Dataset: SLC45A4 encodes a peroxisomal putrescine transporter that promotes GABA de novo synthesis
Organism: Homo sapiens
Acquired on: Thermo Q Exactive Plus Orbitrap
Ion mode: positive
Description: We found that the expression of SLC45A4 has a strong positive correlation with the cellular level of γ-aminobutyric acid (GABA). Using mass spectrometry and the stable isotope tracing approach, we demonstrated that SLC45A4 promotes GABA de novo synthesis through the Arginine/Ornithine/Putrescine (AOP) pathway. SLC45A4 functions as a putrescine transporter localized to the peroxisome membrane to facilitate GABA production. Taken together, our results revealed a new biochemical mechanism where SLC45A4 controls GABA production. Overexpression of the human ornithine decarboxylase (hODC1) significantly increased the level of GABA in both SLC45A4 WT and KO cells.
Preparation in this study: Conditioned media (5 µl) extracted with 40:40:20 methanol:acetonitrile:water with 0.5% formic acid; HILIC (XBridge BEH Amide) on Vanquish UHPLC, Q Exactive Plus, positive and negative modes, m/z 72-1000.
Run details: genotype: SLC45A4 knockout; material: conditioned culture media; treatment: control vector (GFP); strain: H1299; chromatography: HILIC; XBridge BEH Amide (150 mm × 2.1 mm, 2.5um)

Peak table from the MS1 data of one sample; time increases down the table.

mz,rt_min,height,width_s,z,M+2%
348.112,5.93,6.5e4,4,-,-
114.067,5.93,4.6e4,6,-,-
358.208,5.94,1.4e5,15,-,-
392.172,5.94,1.3e5,6,-,-
521.170,5.94,1.3e5,6,-,-
342.239,5.94,5.7e4,19,-,-
145.097,5.94,5.6e4,20,-,-
538.119,5.94,5.0e4,3,-,-
197.122,5.94,4.8e4,11,-,-
284.164,5.94,1.1e5,7,-,-
240.181,5.94,7.8e4,15,-,-
74.061,5.94,6.6e4,11,-,-
257.179,5.94,6.2e4,17,-,-
160.097,5.94,6.2e4,8,-,-
141.066,5.94,6.0e4,45,-,-
313.155,5.94,5.5e4,5,-,-
281.064,5.94,5.0e4,2,-,-
117.067,5.94,4.7e4,17,-,-
250.057,5.94,4.6e4,4,-,-
161.081,5.94,4.5e4,12,-,-
578.906,5.95,2.2e5,16,1,-
588.959,5.95,1.4e5,8,-,-
258.065,5.95,1.2e5,6,-,-
595.933,5.95,8.9e4,10,-,-
138.055,5.95,8.2e4,55,-,-
338.048,5.95,8.0e4,9,-,-
562.344,5.95,7.5e4,15,-,-
256.014,5.95,7.4e4,47,-,-
533.884,5.95,6.4e4,4,-,-
359.056,5.95,6.4e4,11,-,-
592.390,5.95,6.1e4,15,-,-
589.943,5.95,5.6e4,2,-,-
123.085,5.95,5.2e4,7,-,-
212.165,5.95,5.1e4,9,-,-
584.357,5.95,5.0e4,4,-,-
446.143,5.95,2.3e5,6,-,-
382.139,5.95,1.6e5,6,-,-
270.155,5.95,1.6e5,15,-,-
275.047,5.95,1.0e5,6,-,-
264.087,5.95,9.5e4,6,-,-
253.128,5.95,8.8e4,14,-,-
535.883,5.95,8.0e4,16,-,-
127.123,5.95,7.1e4,52,-,-
162.113,5.95,5.9e4,8,-,-
188.128,5.95,5.8e4,17,-,-
120.056,5.95,5.5e4,10,-,-
242.008,5.95,4.3e4,3,-,-
90.056,5.96,7.9e4,16,-,-
161.165,5.96,5.9e4,49,-,-
459.102,5.96,5.6e4,5,-,-
178.108,5.96,5.5e4,11,-,-
118.066,5.96,5.1e4,8,-,-
202.144,5.96,5.1e4,2,-,-
105.034,5.96,5.0e4,9,-,-
650.396,5.96,4.6e4,10,-,-
253.176,5.96,4.4e4,1,-,-
209.102,5.96,1.5e5,14,-,-
121.040,5.96,5.4e4,11,-,-
73.029,5.96,5.3e4,11,-,-
168.102,5.96,5.2e4,9,-,-
267.180,5.96,4.2e4,4,-,-
295.026,5.97,1.7e5,9,-,-
183.062,5.97,5.9e4,10,-,-
282.155,5.97,4.9e4,7,-,-
230.140,5.97,4.9e4,17,-,-
235.118,5.97,4.8e4,12,-,-
185.129,5.97,4.6e4,6,-,-
155.082,5.97,4.4e4,5,-,-
175.097,5.97,8.3e4,16,-,-
402.234,5.97,8.2e4,14,-,-
178.994,5.97,6.4e4,13,-,-
325.197,5.97,5.9e4,13,-,-
304.285,5.97,5.8e4,10,-,-
227.139,5.97,5.6e4,6,-,-
460.276,5.97,5.2e4,12,-,-
237.144,5.97,4.8e4,9,-,-
252.189,5.97,4.3e4,3,-,-
284.074,5.97,4.3e4,2,-,-
309.218,5.97,4.3e4,4,-,-
305.158,5.97,4.3e4,2,-,-
416.249,5.98,7.2e4,20,-,-
407.075,5.98,6.8e4,4,-,-
183.052,5.98,6.3e4,11,-,-
474.291,5.98,5.5e4,7,-,-
259.073,5.98,5.5e4,5,-,-
180.087,5.98,5.4e4,12,-,-
227.089,5.98,5.3e4,7,-,-
636.417,5.98,5.3e4,13,-,-
680.443,5.98,4.3e4,3,-,-
116.107,5.98,8.6e4,17,-,-
116.046,5.98,8.5e4,14,-,-
158.067,5.98,6.8e4,10,-,-
260.044,5.98,6.3e4,42,-,-
146.118,5.98,6.0e4,49,-,-
361.014,5.98,5.1e4,5,-,-
89.054,5.98,4.6e4,7,-,-
159.113,5.98,4.4e4,6,-,-
130.061,5.99,6.5e4,15,-,-
155.118,6.00,5.2e4,9,-,-
160.097,6.00,5.0e4,6,-,-
297.217,6.00,4.9e4,6,-,-
320.065,6.00,1.6e5,11,-,-
263.061,6.00,1.3e5,11,-,-
141.041,6.00,1.3e5,13,-,-
339.060,6.00,9.3e4,11,-,-
111.017,6.00,9.1e4,9,-,-
100.051,6.00,7.4e4,66,-,-
317.007,6.00,6.2e4,8,-,-
254.124,6.00,5.9e4,244,-,-
96.056,6.00,5.2e4,8,-,-
140.057,6.00,5.1e4,5,-,-
119.085,6.00,5.1e4,4,-,-
209.139,6.00,4.8e4,6,-,-
406.280,6.00,4.5e4,4,-,-
256.024,6.00,4.3e4,4,-,-
182.102,6.00,4.3e4,4,-,-
238.180,6.00,4.3e4,7,-,-
186.062,6.01,2.0e5,16,-,-
177.143,6.01,9.9e4,27,-,-
234.170,6.01,8.6e4,16,-,-
515.152,6.01,7.4e4,2,-,-
272.171,6.01,5.9e4,12,-,-
221.078,6.01,5.6e4,14,-,-
158.013,6.01,5.3e4,7,-,-
244.191,6.01,5.2e4,9,-,-
294.206,6.01,5.1e4,16,-,-
183.010,6.01,5.0e4,7,-,-
250.025,6.01,4.8e4,6,-,-
240.152,6.01,4.7e4,6,-,-
253.045,6.01,7.5e4,8,-,-
143.057,6.01,6.8e4,11,-,-
282.191,6.01,4.8e4,7,-,-
606.370,6.01,4.7e4,5,-,-
394.353,6.01,4.6e4,5,-,-
312.165,6.01,4.6e4,8,-,-
253.175,6.01,4.4e4,4,-,-
86.061,6.01,4.4e4,7,-,-
298.186,6.02,8.8e4,10,-,-
111.067,6.02,6.7e4,63,-,-
389.258,6.02,4.8e4,6,-,-
119.086,6.02,4.5e4,5,-,-
250.058,6.02,4.3e4,3,-,-
197.968,6.02,7.7e4,7,-,-
178.072,6.02,4.4e4,2,-,-
230.248,6.02,4.3e4,6,-,-
200.034,6.03,5.7e4,7,-,-
93.022,6.03,4.8e4,9,-,-
183.102,6.03,4.6e4,5,-,-
267.180,6.03,4.3e4,3,-,-
140.046,6.04,4.8e4,8,-,-
533.884,6.04,4.5e4,3,-,-
178.023,6.05,6.1e4,6,-,-
257.100,6.06,2.2e5,11,-,-
248.170,6.06,1.0e5,55,-,-
205.033,6.06,9.7e4,6,-,-
187.058,6.06,8.4e4,13,-,-
249.050,6.06,6.6e4,7,-,-
220.044,6.06,5.9e4,7,-,-
301.021,6.06,5.8e4,7,-,-
422.988,6.06,4.6e4,2,-,-
182.978,6.06,1.2e5,3,-,-
203.934,6.06,1.1e5,6,-,-
180.049,6.06,7.7e4,5,-,-
230.989,6.06,5.5e4,2,-,-
170.137,6.06,5.4e4,7,-,-
208.935,6.06,5.1e4,2,-,-
254.005,6.07,6.9e4,5,-,-
231.084,6.08,2.0e5,9,-,-
135.176,6.08,4.7e4,4,-,-
78.956,6.08,6.7e4,9,-,-
275.110,6.09,1.8e5,3,-,-
617.887,6.09,5.1e4,2,-,-
319.137,6.09,1.3e5,3,-,-
333.152,6.09,1.0e5,6,-,-
323.929,6.09,5.9e4,3,-,-
204.226,6.10,2.3e5,4,-,-
358.919,6.10,1.5e5,3,-,-
206.028,6.10,1.5e5,27,-,-
239.947,6.10,7.2e4,3,-,-
345.911,6.10,5.6e4,1,-,-
82.053,6.10,5.3e4,5,-,-
263.997,6.10,4.4e4,2,-,-
302.974,6.10,1.9e5,5,-,-
340.882,6.10,1.4e5,3,-,-
402.883,6.10,1.3e5,3,-,-
274.936,6.10,1.2e5,4,-,-
526.884,6.10,1.1e5,2,-,-
224.881,6.10,8.4e4,3,-,-
129.077,6.11,1.7e5,30,-,-
252.929,6.11,1.3e5,3,-,-
212.936,6.11,1.2e5,3,-,-
217.973,6.11,7.7e4,2,-,-
486.865,6.11,7.3e4,2,-,-
171.063,6.11,2.3e5,2,-,-
287.146,6.11,1.2e5,4,-,-
216.129,6.11,1.0e5,3,-,-
630.867,6.11,9.1e4,2,-,-
243.120,6.11,8.9e4,2,-,-
228.121,6.11,7.4e4,3,-,-
274.171,6.11,6.0e4,2,-,-
